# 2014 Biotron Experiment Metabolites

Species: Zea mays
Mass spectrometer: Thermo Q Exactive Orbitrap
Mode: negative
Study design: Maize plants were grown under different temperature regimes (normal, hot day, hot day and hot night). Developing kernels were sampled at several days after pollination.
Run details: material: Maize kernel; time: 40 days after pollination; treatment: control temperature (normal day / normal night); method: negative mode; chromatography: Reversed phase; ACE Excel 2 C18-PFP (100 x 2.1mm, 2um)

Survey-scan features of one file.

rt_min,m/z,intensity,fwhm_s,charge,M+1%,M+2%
0.74,350.8513,1.5e5,2,-,-,-
0.74,304.8458,1.4e5,2,-,-,-
0.74,538.7369,1.4e5,2,-,-,-
0.74,538.7579,1.4e5,2,-,-,-
0.74,555.0360,1.3e5,2,-,-,-
0.74,266.8899,1.3e5,2,-,-,-
0.74,332.8793,1.3e5,2,-,-,-
0.74,540.7351,1.0e5,2,-,-,-
0.74,438.7817,9.3e4,2,-,-,-
0.74,522.7407,8.6e4,2,-,-,-
0.74,622.6960,8.5e4,2,-,-,-
0.74,606.7015,6.9e4,1,-,-,-
0.74,624.6960,6.7e4,2,-,-,-
0.74,550.8518,6.6e4,1,-,-,-
0.74,330.8429,6.6e4,2,-,-,-
0.74,638.9991,6.2e4,2,-,-,-
0.74,416.8283,5.2e4,1,-,-,-
0.74,416.8415,5.2e4,3,-,-,-
0.74,456.7960,5.1e4,1,-,-,-
0.74,223.9731,4.8e4,2,-,-,-
0.74,354.8612,4.0e4,2,-,-,-
0.74,288.8722,3.8e4,1,-,-,-
0.74,438.8234,3.5e4,1,-,-,-
0.74,370.8154,3.0e5,2,-,-,-
0.74,288.8504,2.9e5,2,-,-,-
0.74,316.8635,2.8e5,2,-,-,-
0.74,202.8921,2.3e5,2,-,-,-
0.74,372.8127,2.1e5,2,-,-,-
0.74,382.9295,1.7e5,2,-,-,-
0.74,248.9182,1.6e5,3,-,-,-
0.74,270.8795,1.6e5,2,-,-,-
0.74,454.7766,1.6e5,2,-,-,-
0.74,238.0236,1.5e5,2,-,-,-
0.74,400.8251,1.4e5,2,-,-,-
0.74,456.7732,1.2e5,2,-,-,-
0.74,460.7433,1.1e5,2,-,-,-
0.74,466.8911,9.6e4,2,-,-,-
0.74,204.8892,8.7e4,2,-,-,-
0.74,378.7782,8.1e4,2,-,-,-
0.74,356.8378,6.7e4,2,-,-,-
0.74,438.8019,6.4e4,2,-,-,-
0.74,462.7410,6.3e4,1,-,-,-
0.74,522.7632,5.5e4,2,-,-,-
0.74,634.8134,4.6e4,2,-,-,-
0.74,440.7988,4.5e4,2,-,-,-
0.74,421.8699,4.3e4,2,-,-,-
0.74,524.7611,4.2e4,1,-,-,-
0.74,290.8490,4.2e4,2,-,-,-
0.74,374.8097,4.1e4,1,-,-,-
0.74,450.9176,3.9e4,2,-,-,-
0.74,722.9579,3.5e4,2,-,-,-
0.74,384.9286,3.5e4,1,-,-,-
0.74,294.9110,3.4e4,2,-,-,-
0.74,318.8619,3.1e4,1,-,-,-
0.75,132.0489,2.4e5,1,-,-,-
0.75,338.8247,1.9e5,2,-,-,-
0.75,376.7803,1.7e5,2,-,-,-
0.75,298.9682,1.4e5,2,-,-,-
0.75,140.0118,1.4e5,4,-,-,-
0.75,292.8197,1.3e5,2,-,-,-
0.75,354.8404,1.2e5,2,-,-,-
0.75,276.8244,1.1e5,2,-,-,-
0.75,337.9085,1.0e5,2,-,-,-
0.75,172.0227,9.9e4,2,-,-,-
0.75,434.9011,8.5e4,1,-,-,-
0.75,340.8220,8.2e4,2,-,-,-
0.75,360.7864,8.1e4,1,-,-,-
0.75,523.0476,7.3e4,3,-,-,-
0.75,272.8768,7.2e4,2,-,-,-
0.75,122.9259,6.6e4,2,-,-,-
0.75,360.8067,6.5e4,2,-,-,-
0.75,362.7834,6.4e4,2,-,-,-
0.75,444.7675,5.8e4,2,-,-,-
0.75,276.8452,5.7e4,3,-,-,-
0.75,222.0497,5.7e4,2,-,-,-
0.75,294.8161,5.7e4,2,-,-,-
0.75,366.9562,5.4e4,2,-,-,-
0.75,456.8638,5.1e4,2,-,-,-
0.75,260.0178,5.0e4,3,-,-,-
0.75,354.8196,4.7e4,2,-,-,-
0.75,248.9061,4.5e4,2,-,-,-
0.75,257.0657,4.4e4,2,-,-,-
0.75,292.8102,4.1e4,1,-,-,-
0.75,384.8512,4.0e4,2,-,-,-
0.75,545.0083,3.5e4,1,-,-,-
0.75,424.7839,3.4e4,1,-,-,-
0.75,318.1302,3.2e4,3,-,-,-
0.75,78.9584,2.9e5,2,-,-,-
0.75,254.8634,2.3e5,3,-,-,-
0.75,177.9676,1.0e5,2,-,-,-
0.75,350.9404,1.0e5,2,-,-,-
0.75,256.8605,9.9e4,3,-,-,-
0.75,278.8218,9.2e4,3,-,-,-
0.75,372.9013,8.0e4,2,-,-,-
0.75,251.0768,7.7e4,2,-,-,-
0.75,390.7956,7.5e4,2,-,-,-
0.75,282.9948,7.4e4,2,-,-,-
0.75,239.9677,7.2e4,2,-,-,-
0.75,463.0444,6.7e4,2,-,-,-
0.75,328.7957,6.6e4,2,-,-,-
